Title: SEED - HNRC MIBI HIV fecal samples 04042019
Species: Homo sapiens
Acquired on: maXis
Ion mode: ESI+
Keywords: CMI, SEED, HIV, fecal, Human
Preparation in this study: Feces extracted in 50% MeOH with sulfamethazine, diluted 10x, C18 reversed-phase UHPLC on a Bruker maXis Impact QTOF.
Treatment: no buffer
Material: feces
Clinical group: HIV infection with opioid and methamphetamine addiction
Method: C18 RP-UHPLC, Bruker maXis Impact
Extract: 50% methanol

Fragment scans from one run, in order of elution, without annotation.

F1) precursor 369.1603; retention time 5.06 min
above 40% of base peak	98.005	140.051
10-40%	171.093	197.073	266.152
below 10%	70.995	107.048	108.053	117.067	121.067	123.114	138.032	141.053	158.094	204.048	268.148	284.164

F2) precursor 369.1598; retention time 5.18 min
above 40% of base peak	98.005	156.046
10-40%	187.088	213.068	250.158
below 10%	99.007	117.068	120.080	126.035	157.049	158.043	214.071	251.160	268.167	284.142

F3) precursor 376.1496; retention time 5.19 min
above 40% of base peak	98.005	126.035	170.026
10-40%	120.079	157.078	183.057	201.067	227.048	250.158	268.167
below 10%	91.054	99.011	99.999	117.069	127.041	171.028	172.021	184.060	251.161	254.131	298.122	347.154

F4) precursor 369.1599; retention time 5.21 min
above 40% of base peak	98.005	156.046
10-40%	187.088	213.068	250.158
below 10%	70.994	91.053	100.000	117.069	120.080	126.036	138.035	157.049	158.043	214.070	251.162	268.170	284.142

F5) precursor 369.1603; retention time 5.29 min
above 40% of base peak	98.005	155.026
10-40%	138.036	156.046	187.089	213.068	250.158
below 10%	70.994	91.053	99.007	100.000	117.069	120.079	129.069	140.051	169.078	195.057	251.161	268.168	284.141

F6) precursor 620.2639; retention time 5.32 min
above 40% of base peak	315.166	477.989	540.005
10-40%	113.058	202.083	228.031	313.121	327.165	331.954	393.969	413.975	415.972	455.988	464.221	475.990	541.009	558.018
below 10%	69.033	136.075	289.943	351.956	457.984

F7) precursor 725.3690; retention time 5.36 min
above 40% of base peak	171.093	197.074	268.147	430.233
10-40%	102.052	140.051	169.077	195.058	250.158	266.131	269.147	294.127	296.142	311.175	431.236
below 10%	172.094	198.075	251.163	285.197	297.145	312.179	410.237

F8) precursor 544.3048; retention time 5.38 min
above 40% of base peak	162.111
10-40%	156.011	485.231
below 10%	69.034	103.037	163.114	241.098	341.191	383.197	392.199	486.232

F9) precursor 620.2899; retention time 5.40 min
above 40% of base peak	167.116
10-40%	168.120	195.111	264.115
below 10%	196.114	212.138	292.109	477.988	540.006	558.015

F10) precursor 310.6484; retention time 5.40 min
above 40% of base peak	167.117
10-40%	98.005	113.069
below 10%	111.054	112.062	117.068	120.079	125.069	168.121	250.158

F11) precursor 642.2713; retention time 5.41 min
above 40% of base peak	642.271
below 10%	180.101	217.094	234.121	336.171	380.197	448.165	472.211	483.280	501.286	502.302	516.197	517.200	527.263	528.260	571.268	598.285	599.286	600.278	624.263	639.334

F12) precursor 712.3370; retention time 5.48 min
above 40% of base peak	140.052	171.093	197.073	268.146	296.141
10-40%	195.058	250.157	266.131	269.150	417.201	418.204
below 10%	117.069	120.078	138.035	169.079	172.097	198.076	199.073	270.143	294.124	297.142	311.177

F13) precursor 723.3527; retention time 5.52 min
above 40% of base peak	171.058	171.093	197.037	197.072	250.157	268.109	268.147	426.182	428.216
10-40%	98.004	140.015	140.052	266.132	269.114	269.151	296.105	296.141	311.173	347.158	365.168	427.191	429.217

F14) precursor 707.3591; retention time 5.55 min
above 40% of base peak	167.117	268.146
10-40%	140.053	157.132	171.093	184.144	195.111	197.073	254.185	282.180	296.140
below 10%	168.121	169.078	195.056	250.155	264.118	266.132	269.148	415.187	426.185	542.267	620.292

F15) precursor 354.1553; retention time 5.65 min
above 40% of base peak	98.005	140.051	250.157
10-40%	117.068	120.080	138.037	183.058	251.162	268.169
below 10%	70.993	91.052	105.069	126.034	129.068	131.083	141.052	158.096	169.078	181.043	184.062	269.165	276.134

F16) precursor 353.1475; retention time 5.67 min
above 40% of base peak	98.005	138.036	250.158
10-40%	91.053	99.007	117.068	120.080	139.037	140.051	181.040	251.163	268.167
below 10%	72.080	126.035	129.069	131.082	132.079	133.062	169.078	183.058	269.171	285.195

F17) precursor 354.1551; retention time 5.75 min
above 40% of base peak	98.005	126.036
10-40%	157.078	183.057	250.158
below 10%	70.994	91.053	99.007	100.001	117.068	120.079	127.039	128.032	129.068	251.161	254.131	268.168

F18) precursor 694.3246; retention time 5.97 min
above 40% of base peak	171.094	197.072	268.146
10-40%	140.052	266.130	269.150	296.141	488.216
below 10%	169.078	172.097	195.057	198.075	233.131	245.126	270.146	294.125	297.144	375.205	381.180	489.218

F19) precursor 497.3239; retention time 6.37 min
above 40% of base peak	497.324
10-40%	333.238
below 10%	109.100	121.101	128.956	156.012	161.132	334.243	337.269	495.288

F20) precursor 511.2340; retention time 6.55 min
above 40% of base peak	511.233
10-40%	452.221
below 10%	255.228	312.288	451.222	493.219	509.349

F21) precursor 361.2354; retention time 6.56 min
above 40% of base peak	361.234
10-40%	170.108
below 10%	155.086	211.144	237.166	250.165	283.241	309.252

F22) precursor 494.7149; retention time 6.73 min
above 40% of base peak	140.052	171.094
10-40%	98.004	197.073	250.158
below 10%	124.037	138.039	141.054	142.046	161.131	169.077	172.098	198.077	251.158	268.150	269.150	290.827

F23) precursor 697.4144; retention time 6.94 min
above 40% of base peak	697.413
below 10%	323.257	353.269	639.410

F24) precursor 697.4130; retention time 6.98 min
above 40% of base peak	697.414
below 10%	323.254	357.216	553.539	639.415	661.476	662.465	695.447

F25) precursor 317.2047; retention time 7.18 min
above 40% of base peak	81.069	107.083	109.101	141.126	183.108
10-40%	123.041	171.069

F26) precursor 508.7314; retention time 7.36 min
above 40% of base peak	140.051	171.092
10-40%	172.096	197.072	268.146
below 10%	98.006	120.983	141.053	161.133	173.088	198.076	250.157	296.141

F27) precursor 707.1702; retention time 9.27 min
above 40% of base peak	707.167
below 10%	184.894	355.069	357.068

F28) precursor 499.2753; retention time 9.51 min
above 40% of base peak	499.274
below 10%	162.907	184.890	284.815	497.282

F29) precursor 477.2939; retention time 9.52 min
above 40% of base peak	253.041	309.104
10-40%	184.887	254.042	365.166
below 10%	138.904	147.117	242.848	307.112	310.108	327.112	363.181	366.170	461.256

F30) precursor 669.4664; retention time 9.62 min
above 40% of base peak	669.463
10-40%	135.116	137.131	149.130	283.264	284.808	371.365
below 10%	109.098	119.082	153.121	163.145	175.139	181.160	184.889	189.160	242.850	247.239	265.251	342.771	372.373

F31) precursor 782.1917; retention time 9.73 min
above 40% of base peak	782.188
below 10%	80.945	184.887	223.065	284.816	342.770	357.065	358.067	504.667	779.507	780.177	780.514

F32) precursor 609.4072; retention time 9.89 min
above 40% of base peak	609.412
below 10%	184.887

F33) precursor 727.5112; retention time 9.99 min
above 40% of base peak	727.510
below 10%	284.816	352.801	420.721	621.421	685.434	686.442	725.468	725.812

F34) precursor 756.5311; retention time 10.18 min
above 40% of base peak	756.526
below 10%	216.922	218.916	226.949	429.018

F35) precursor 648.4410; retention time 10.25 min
above 40% of base peak	648.441
below 10%	184.887	198.858	206.893	216.922	218.921	447.302	587.556	645.331

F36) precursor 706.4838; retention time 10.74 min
above 40% of base peak	706.484
10-40%	216.919	686.804	687.137	687.470
below 10%	206.894	687.798	703.452

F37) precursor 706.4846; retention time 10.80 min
above 40% of base peak	706.484
below 10%	90.979	200.951	215.144	216.921	218.918	226.950	685.696	687.137	690.840	704.505	704.717

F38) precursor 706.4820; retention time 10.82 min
above 40% of base peak	706.483
below 10%	82.944	158.962	186.125	216.917	467.303	680.477	704.573

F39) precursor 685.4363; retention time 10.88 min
above 40% of base peak	685.437

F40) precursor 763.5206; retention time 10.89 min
above 40% of base peak	101.069
10-40%	102.073	706.486	706.818
below 10%	216.920	226.950	706.151	707.165

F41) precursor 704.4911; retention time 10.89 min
above 40% of base peak	158.961	216.920	226.950	380.241	551.327	607.388	663.451
10-40%	90.975	175.133	389.259	409.267	438.288	447.296	467.808	495.277	552.326	621.432	701.409	702.416

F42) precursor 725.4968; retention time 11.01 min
above 40% of base peak	725.494
10-40%	685.441
below 10%	80.949	90.976	158.962	216.921	218.919	226.951	313.194	352.896	354.897	686.440	687.441	706.133	706.816	711.222	721.976	722.216	722.476

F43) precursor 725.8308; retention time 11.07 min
above 40% of base peak	725.830
below 10%	216.920	218.919	226.948	313.194	438.784	467.310	496.335	525.355	685.437	686.442	722.214

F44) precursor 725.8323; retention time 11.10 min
above 40% of base peak	725.830
below 10%	158.965	216.922	226.950	409.265	685.437	686.445	687.439	711.216	722.246	722.729

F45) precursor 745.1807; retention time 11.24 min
above 40% of base peak	745.178
below 10%	175.037	218.922	226.952	725.497	725.837	725.979

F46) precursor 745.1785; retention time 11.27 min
above 40% of base peak	745.179
below 10%	132.990	158.965	216.922	218.919	226.950	725.498

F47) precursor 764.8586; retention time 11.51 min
above 40% of base peak	764.861
10-40%	226.951
below 10%	744.835	745.176	751.246	762.493	762.755

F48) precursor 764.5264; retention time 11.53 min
above 40% of base peak	764.526
below 10%	101.071	158.965	216.922	226.951	294.937	409.264	729.235	762.037	762.259	762.766

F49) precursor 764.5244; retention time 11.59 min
above 40% of base peak	764.526
below 10%	226.950	467.308	525.349	737.505	762.254	762.514

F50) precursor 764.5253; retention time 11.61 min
above 40% of base peak	764.525
below 10%	158.966	226.950	409.768	762.273

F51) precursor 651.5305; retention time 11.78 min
above 40% of base peak	287.196	651.531
10-40%	288.198
below 10%	90.976	158.962	409.305	410.308	648.431

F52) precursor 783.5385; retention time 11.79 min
above 40% of base peak	783.537
10-40%	651.528
below 10%	216.919	226.954	287.191	652.537	764.522	764.863

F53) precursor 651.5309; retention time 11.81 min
above 40% of base peak	287.195	651.531
10-40%	288.198
below 10%	90.975	409.309

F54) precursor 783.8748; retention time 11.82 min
above 40% of base peak	783.873
10-40%	651.531
below 10%	226.948	287.195	438.286	652.532	764.860	781.188	782.192

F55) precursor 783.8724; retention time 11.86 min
above 40% of base peak	783.873
below 10%	226.949	438.285	496.325	651.532	652.546

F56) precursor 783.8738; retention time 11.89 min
above 40% of base peak	783.874
below 10%	158.964	216.920	226.951	409.265	467.311	651.533	781.198

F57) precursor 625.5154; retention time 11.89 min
above 40% of base peak	287.194	622.029	625.516
10-40%	540.004	623.032
below 10%	216.925	226.951	288.201	331.952	393.975	413.979	478.007	541.013	558.017	621.930
